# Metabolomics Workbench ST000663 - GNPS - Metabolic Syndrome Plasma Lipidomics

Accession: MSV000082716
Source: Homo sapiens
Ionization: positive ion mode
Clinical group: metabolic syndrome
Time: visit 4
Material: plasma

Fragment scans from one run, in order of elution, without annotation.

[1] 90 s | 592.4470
mz 89.0604 intensity 56, mz 133.0849 intensity 96, mz 291.2292 intensity 70, mz 292.2358 intensity 89, mz 293.2385 intensity 72,
mz 448.2564 intensity 69, mz 449.2636 intensity 84, mz 533.2629 intensity 168, mz 574.4004 intensity 97, mz 575.4032 intensity 999

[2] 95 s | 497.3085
mz 86.0971 intensity 50, mz 104.1073 intensity 220, mz 105.1102 intensity 55, mz 124.9992 intensity 79, mz 184.0730 intensity 999,
mz 185.0757 intensity 276, mz 314.2767 intensity 52, mz 478.3284 intensity 48, mz 479.3308 intensity 367

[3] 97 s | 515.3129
mz 104.1070 intensity 113, mz 162.9476 intensity 22, mz 313.2739 intensity 33, mz 419.1791 intensity 26, mz 419.2586 intensity 18,
mz 431.1850 intensity 33, mz 478.2642 intensity 20, mz 478.3236 intensity 147, mz 485.7738 intensity 58, mz 515.3118 intensity 999

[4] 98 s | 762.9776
mz 104.1065 intensity 53, mz 184.0724 intensity 12, mz 436.2533 intensity 9, mz 478.3241 intensity 27, mz 485.7754 intensity 11,
mz 496.3309 intensity 26, mz 515.3098 intensity 111, mz 515.8081 intensity 12, mz 534.2842 intensity 18, mz 762.9755 intensity 999

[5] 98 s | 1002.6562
mz 104.1058 intensity 15, mz 478.3274 intensity 13, mz 496.3346 intensity 70, mz 510.3554 intensity 23, mz 518.3169 intensity 48,
mz 534.2879 intensity 46, mz 754.9824 intensity 28, mz 910.5049 intensity 10, mz 991.6658 intensity 109, mz 1002.6525 intensity 999

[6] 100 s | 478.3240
mz 183.0428 intensity 33, mz 229.0022 intensity 80, mz 321.0306 intensity 35, mz 377.0906 intensity 29, mz 405.1264 intensity 49,
mz 419.2494 intensity 38, mz 433.1530 intensity 58, mz 436.1717 intensity 151, mz 461.1848 intensity 186, mz 478.3282 intensity 999

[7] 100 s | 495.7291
mz 104.1074 intensity 172, mz 184.0733 intensity 999, mz 229.0008 intensity 96, mz 375.1844 intensity 128, mz 436.1705 intensity 195,
mz 441.3706 intensity 107, mz 459.3778 intensity 104, mz 477.3869 intensity 190, mz 478.2213 intensity 135, mz 478.3284 intensity 539

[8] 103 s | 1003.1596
mz 104.1082 intensity 38, mz 496.3357 intensity 130, mz 497.3353 intensity 61, mz 518.3099 intensity 40, mz 522.3519 intensity 58,
mz 523.3553 intensity 34, mz 534.2905 intensity 45, mz 544.3643 intensity 32, mz 991.6866 intensity 33, mz 1003.1562 intensity 999

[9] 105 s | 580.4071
mz 184.0722 intensity 175, mz 497.0850 intensity 32, mz 504.3436 intensity 50, mz 522.3526 intensity 999, mz 539.1362 intensity 38,
mz 580.4021 intensity 98

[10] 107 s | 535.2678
mz 59.0626 intensity 195, mz 104.1109 intensity 40, mz 256.9630 intensity 44, mz 414.9529 intensity 75, mz 432.9621 intensity 63,
mz 435.1821 intensity 34, mz 475.2229 intensity 32, mz 476.2356 intensity 82, mz 523.3580 intensity 17, mz 535.2695 intensity 999

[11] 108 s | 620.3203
mz 104.1075 intensity 43, mz 184.0714 intensity 47, mz 321.2097 intensity 25, mz 445.1994 intensity 19, mz 457.2017 intensity 32,
mz 475.2069 intensity 26, mz 501.2219 intensity 29, mz 504.2712 intensity 67, mz 560.2964 intensity 110, mz 620.3211 intensity 999

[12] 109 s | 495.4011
mz 183.0461 intensity 161, mz 184.0421 intensity 128, mz 435.1830 intensity 276, mz 436.1769 intensity 508, mz 459.3861 intensity 243,
mz 477.1891 intensity 207, mz 477.4035 intensity 777, mz 478.2082 intensity 124, mz 478.2245 intensity 414, mz 495.3993 intensity 999

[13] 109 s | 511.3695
mz 125.0005 intensity 49, mz 184.0729 intensity 999, mz 185.0764 intensity 270, mz 438.1811 intensity 34, mz 493.3457 intensity 72

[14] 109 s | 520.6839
mz 104.1082 intensity 146, mz 184.0732 intensity 999, mz 337.2754 intensity 97, mz 461.2538 intensity 219, mz 475.2030 intensity 115,
mz 489.7702 intensity 125, mz 490.8007 intensity 109, mz 502.3243 intensity 332, mz 502.3921 intensity 174, mz 503.3027 intensity 126

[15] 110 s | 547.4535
mz 267.2179 intensity 66, mz 305.2631 intensity 71, mz 323.2766 intensity 502, mz 487.2779 intensity 54, mz 487.3108 intensity 162,
mz 488.2757 intensity 87, mz 512.3386 intensity 59, mz 529.3469 intensity 92, mz 530.3657 intensity 145, mz 547.4501 intensity 999

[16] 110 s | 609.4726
mz 184.0727 intensity 162, mz 185.0765 intensity 45, mz 279.2334 intensity 40, mz 280.2384 intensity 99, mz 520.6746 intensity 32,
mz 522.3507 intensity 999, mz 556.4390 intensity 45, mz 574.4424 intensity 97, mz 592.4667 intensity 115, mz 609.4654 intensity 158

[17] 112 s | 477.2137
mz 117.0094 intensity 86, mz 165.0308 intensity 178, mz 183.0418 intensity 310, mz 229.0023 intensity 582, mz 319.1945 intensity 121,
mz 379.1071 intensity 217, mz 417.1378 intensity 79, mz 417.1626 intensity 87, mz 435.1704 intensity 999, mz 477.2115 intensity 895

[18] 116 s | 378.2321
mz 199.0213 intensity 46, mz 257.9708 intensity 104, mz 274.9720 intensity 36, mz 319.1913 intensity 999, mz 320.1813 intensity 231,
mz 337.1620 intensity 129, mz 337.2072 intensity 119, mz 361.2434 intensity 61, mz 378.2352 intensity 523

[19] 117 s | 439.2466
mz 133.0648 intensity 38, mz 135.0800 intensity 70, mz 207.1019 intensity 59, mz 263.1268 intensity 82, mz 305.1755 intensity 39,
mz 319.1937 intensity 999, mz 337.2052 intensity 222, mz 379.2151 intensity 141, mz 439.2460 intensity 467

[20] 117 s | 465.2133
mz 197.0720 intensity 234, mz 213.0428 intensity 232, mz 220.1236 intensity 844, mz 223.1597 intensity 190, mz 235.1484 intensity 999,
mz 237.1631 intensity 513, mz 313.1391 intensity 162, mz 331.1451 intensity 365, mz 331.1684 intensity 173, mz 448.3390 intensity 235

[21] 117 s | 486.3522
mz 104.1120 intensity 35, mz 131.0058 intensity 39, mz 133.0694 intensity 59, mz 153.1299 intensity 42, mz 303.2833 intensity 119,
mz 426.1658 intensity 71, mz 427.2818 intensity 759, mz 469.3500 intensity 296, mz 469.3882 intensity 74, mz 486.3495 intensity 999

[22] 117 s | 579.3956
mz 88.1139 intensity 98, mz 89.1178 intensity 32, mz 298.2828 intensity 22, mz 355.2229 intensity 79, mz 373.2201 intensity 37,
mz 459.2190 intensity 49, mz 519.3350 intensity 29, mz 537.3386 intensity 30, mz 561.4961 intensity 54, mz 579.3991 intensity 999

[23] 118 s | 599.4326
mz 319.1942 intensity 999, mz 337.2057 intensity 230, mz 512.3619 intensity 31, mz 526.2886 intensity 51, mz 599.4333 intensity 654

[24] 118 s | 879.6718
mz 319.1952 intensity 467, mz 337.2011 intensity 92, mz 389.2721 intensity 188, mz 431.3126 intensity 59, mz 510.3510 intensity 121,
mz 548.3129 intensity 104, mz 549.3061 intensity 82, mz 599.3173 intensity 33, mz 599.4306 intensity 999, mz 879.6763 intensity 140

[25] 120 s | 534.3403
mz 104.1100 intensity 72, mz 135.0789 intensity 21, mz 184.0680 intensity 47, mz 237.1622 intensity 41, mz 437.3609 intensity 37,
mz 474.2650 intensity 194, mz 475.2649 intensity 409, mz 475.2883 intensity 47, mz 517.2882 intensity 31, mz 534.3394 intensity 999

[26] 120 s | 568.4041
mz 184.0725 intensity 157, mz 492.3410 intensity 69, mz 510.3528 intensity 999, mz 568.4009 intensity 112

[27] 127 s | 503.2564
mz 83.0531 intensity 31, mz 175.0263 intensity 89, mz 227.0431 intensity 101, mz 313.1166 intensity 336, mz 363.1396 intensity 96,
mz 447.2001 intensity 999, mz 485.1649 intensity 74, mz 503.2535 intensity 677

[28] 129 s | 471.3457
mz 199.1727 intensity 153, mz 310.1677 intensity 191, mz 351.1987 intensity 25, mz 393.2322 intensity 54, mz 453.1889 intensity 113,
mz 469.8316 intensity 59, mz 471.3486 intensity 999

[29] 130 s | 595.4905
mz 184.0719 intensity 263, mz 475.3080 intensity 236, mz 535.1885 intensity 453, mz 535.3756 intensity 460, mz 559.4708 intensity 710,
mz 560.4597 intensity 240, mz 560.4752 intensity 304, mz 577.4756 intensity 850, mz 577.4987 intensity 411, mz 595.4865 intensity 999

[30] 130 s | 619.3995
mz 88.1128 intensity 999, mz 89.1170 intensity 148, mz 531.2701 intensity 121, mz 531.2935 intensity 61, mz 532.2975 intensity 36,
mz 559.3686 intensity 81

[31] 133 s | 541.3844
mz 225.0471 intensity 21, mz 321.2321 intensity 64, mz 421.2300 intensity 58, mz 437.1604 intensity 30, mz 481.2996 intensity 21,
mz 487.4036 intensity 31, mz 488.4005 intensity 21, mz 505.4342 intensity 32, mz 506.4263 intensity 43, mz 541.3841 intensity 999

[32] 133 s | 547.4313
mz 59.0624 intensity 104, mz 146.9812 intensity 204, mz 341.3052 intensity 82, mz 342.3079 intensity 303, mz 487.2812 intensity 200,
mz 488.2820 intensity 999, mz 547.4353 intensity 74

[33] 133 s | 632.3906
mz 100.1139 intensity 29, mz 102.1295 intensity 344, mz 120.0902 intensity 16, mz 184.0695 intensity 53, mz 263.2344 intensity 24,
mz 398.1934 intensity 39, mz 398.2188 intensity 20, mz 571.3314 intensity 23, mz 572.2628 intensity 59, mz 632.3889 intensity 999

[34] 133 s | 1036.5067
mz 119.0862 intensity 40, mz 263.1294 intensity 68, mz 397.2036 intensity 73, mz 411.1757 intensity 39, mz 489.2180 intensity 32,
mz 506.3564 intensity 40, mz 531.2690 intensity 999, mz 547.2522 intensity 36, mz 548.2987 intensity 479, mz 1036.5044 intensity 374

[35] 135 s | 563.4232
mz 86.0993 intensity 51, mz 162.9558 intensity 116, mz 283.1927 intensity 181, mz 339.2561 intensity 132, mz 503.1959 intensity 124,
mz 503.2510 intensity 184, mz 504.2522 intensity 848, mz 521.2117 intensity 42, mz 521.2997 intensity 74, mz 563.4251 intensity 999

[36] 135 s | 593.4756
mz 296.1999 intensity 57, mz 403.3591 intensity 58, mz 453.1799 intensity 57, mz 533.3512 intensity 167, mz 557.4501 intensity 65,
mz 558.4451 intensity 72, mz 558.4685 intensity 130, mz 575.4597 intensity 105, mz 576.4703 intensity 92, mz 593.4703 intensity 999

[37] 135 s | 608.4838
mz 184.0713 intensity 315, mz 279.2334 intensity 207, mz 488.2855 intensity 242, mz 489.2847 intensity 223, mz 548.3578 intensity 999,
mz 555.4299 intensity 210, mz 573.4471 intensity 960, mz 591.4510 intensity 208, mz 591.4722 intensity 498, mz 608.4868 intensity 425

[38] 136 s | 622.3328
mz 184.0759 intensity 202, mz 236.9924 intensity 85, mz 388.2003 intensity 73, mz 459.2148 intensity 159, mz 477.2195 intensity 91,
mz 506.2887 intensity 156, mz 562.3130 intensity 346, mz 605.2983 intensity 182, mz 617.4633 intensity 138, mz 622.3295 intensity 999

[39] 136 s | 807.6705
mz 295.1961 intensity 478, mz 313.2035 intensity 231, mz 551.4321 intensity 999, mz 569.4471 intensity 180, mz 649.3851 intensity 108,
mz 687.3630 intensity 152, mz 747.3448 intensity 49, mz 747.3794 intensity 42, mz 747.4816 intensity 46, mz 807.6744 intensity 454

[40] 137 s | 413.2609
mz 295.1932 intensity 801, mz 301.1062 intensity 25, mz 301.1650 intensity 25, mz 313.2021 intensity 205, mz 353.2346 intensity 55,
mz 375.2313 intensity 28, mz 413.2605 intensity 999

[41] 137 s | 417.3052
mz 227.1417 intensity 31, mz 279.2245 intensity 138, mz 295.1942 intensity 374, mz 296.2075 intensity 178, mz 297.1970 intensity 999,
mz 315.2034 intensity 74, mz 337.2033 intensity 152, mz 357.2188 intensity 587, mz 375.2285 intensity 40, mz 400.2506 intensity 124

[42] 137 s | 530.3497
mz 104.1086 intensity 40, mz 131.0099 intensity 35, mz 341.3035 intensity 326, mz 347.3127 intensity 120, mz 471.3027 intensity 999

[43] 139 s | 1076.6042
mz 487.2669 intensity 48, mz 487.2914 intensity 46, mz 546.3519 intensity 999, mz 818.5511 intensity 45, mz 819.5238 intensity 30,
mz 819.5590 intensity 201, mz 820.5630 intensity 250, mz 820.5943 intensity 48, mz 1013.6934 intensity 33

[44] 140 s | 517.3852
mz 237.1579 intensity 293, mz 239.1665 intensity 78, mz 295.1952 intensity 25, mz 321.2408 intensity 31, mz 349.0597 intensity 13,
mz 353.2329 intensity 40, mz 405.1182 intensity 137, mz 457.1631 intensity 15, mz 461.1843 intensity 416, mz 517.3832 intensity 999

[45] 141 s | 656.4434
mz 331.1337 intensity 240, mz 433.1574 intensity 91, mz 473.3771 intensity 167, mz 497.1359 intensity 49, mz 513.0070 intensity 50,
mz 524.3562 intensity 327, mz 524.3740 intensity 251, mz 597.3685 intensity 322, mz 598.2827 intensity 430, mz 639.3262 intensity 999

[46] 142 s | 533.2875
mz 119.0854 intensity 558, mz 184.0742 intensity 999, mz 237.1628 intensity 372, mz 341.2972 intensity 364, mz 447.2818 intensity 486,
mz 477.1810 intensity 707, mz 506.3352 intensity 222, mz 506.3596 intensity 575, mz 506.4035 intensity 296, mz 524.3725 intensity 451

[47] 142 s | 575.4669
mz 59.0625 intensity 84, mz 184.0768 intensity 78, mz 279.2281 intensity 86, mz 453.1743 intensity 170, mz 521.4206 intensity 71,
mz 540.4214 intensity 83, mz 557.4151 intensity 63, mz 557.4531 intensity 242, mz 573.4460 intensity 64, mz 575.4655 intensity 999

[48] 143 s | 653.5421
mz 59.0637 intensity 150, mz 184.0735 intensity 53, mz 186.0755 intensity 29, mz 524.3757 intensity 22, mz 525.3748 intensity 13,
mz 539.3819 intensity 18, mz 556.4392 intensity 14, mz 636.2830 intensity 34, mz 651.4515 intensity 20, mz 653.5434 intensity 999

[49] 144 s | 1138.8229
mz 487.2732 intensity 63, mz 524.3665 intensity 88, mz 546.3522 intensity 999, mz 562.3286 intensity 101, mz 856.5631 intensity 33,
mz 1138.8130 intensity 911

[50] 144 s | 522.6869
mz 86.0966 intensity 68, mz 104.1091 intensity 319, mz 184.0749 intensity 999, mz 392.3711 intensity 115, mz 459.2155 intensity 78,
mz 468.3931 intensity 126, mz 504.3451 intensity 245, mz 504.4133 intensity 519, mz 505.4087 intensity 98, mz 505.4243 intensity 131

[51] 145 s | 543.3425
mz 104.1067 intensity 95, mz 162.9467 intensity 25, mz 240.1015 intensity 20, mz 341.3055 intensity 33, mz 447.2198 intensity 31,
mz 459.2176 intensity 34, mz 506.2925 intensity 57, mz 506.3583 intensity 168, mz 513.8056 intensity 75, mz 543.3444 intensity 999

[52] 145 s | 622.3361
mz 104.1072 intensity 43, mz 184.0723 intensity 87, mz 447.2170 intensity 76, mz 459.2242 intensity 81, mz 477.2345 intensity 51,
mz 503.2483 intensity 69, mz 506.2958 intensity 72, mz 562.3034 intensity 54, mz 562.3234 intensity 110, mz 622.3403 intensity 999

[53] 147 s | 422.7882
mz 184.0741 intensity 158, mz 192.9570 intensity 51, mz 240.0973 intensity 52, mz 313.2753 intensity 108, mz 321.2105 intensity 999,
mz 323.2250 intensity 159, mz 339.2180 intensity 294, mz 381.2310 intensity 78, mz 387.3071 intensity 169, mz 422.7908 intensity 378

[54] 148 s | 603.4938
mz 321.2101 intensity 999, mz 339.2205 intensity 297

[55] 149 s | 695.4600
mz 104.1062 intensity 62, mz 184.0737 intensity 47, mz 203.0113 intensity 56, mz 554.3339 intensity 884, mz 580.5347 intensity 86,
mz 605.1893 intensity 54, mz 634.4392 intensity 136, mz 635.4473 intensity 999, mz 664.2606 intensity 44, mz 695.4621 intensity 884

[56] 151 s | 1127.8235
mz 562.3250 intensity 472, mz 785.5115 intensity 43, mz 844.5722 intensity 424, mz 844.6470 intensity 32, mz 845.5766 intensity 999,
mz 1127.8302 intensity 40

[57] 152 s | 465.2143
mz 119.0858 intensity 58, mz 197.0728 intensity 93, mz 220.1242 intensity 436, mz 223.1495 intensity 103, mz 235.1490 intensity 999,
mz 237.1647 intensity 273, mz 281.1013 intensity 120, mz 299.1227 intensity 124, mz 331.1459 intensity 615, mz 465.2202 intensity 155

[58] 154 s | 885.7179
mz 321.2104 intensity 423, mz 339.2217 intensity 131, mz 603.4634 intensity 999, mz 849.4985 intensity 37, mz 885.7092 intensity 230

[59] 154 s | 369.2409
mz 103.0407 intensity 137, mz 117.0693 intensity 44, mz 119.0864 intensity 999, mz 133.0994 intensity 46, mz 149.0214 intensity 67,
mz 159.1106 intensity 39, mz 161.1317 intensity 116, mz 207.0961 intensity 44, mz 309.2107 intensity 248, mz 369.2396 intensity 115

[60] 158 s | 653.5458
mz 184.0735 intensity 123, mz 393.0866 intensity 70, mz 525.1548 intensity 46, mz 525.1824 intensity 141, mz 581.2435 intensity 561,
mz 593.4454 intensity 37, mz 637.3051 intensity 999, mz 653.5464 intensity 368
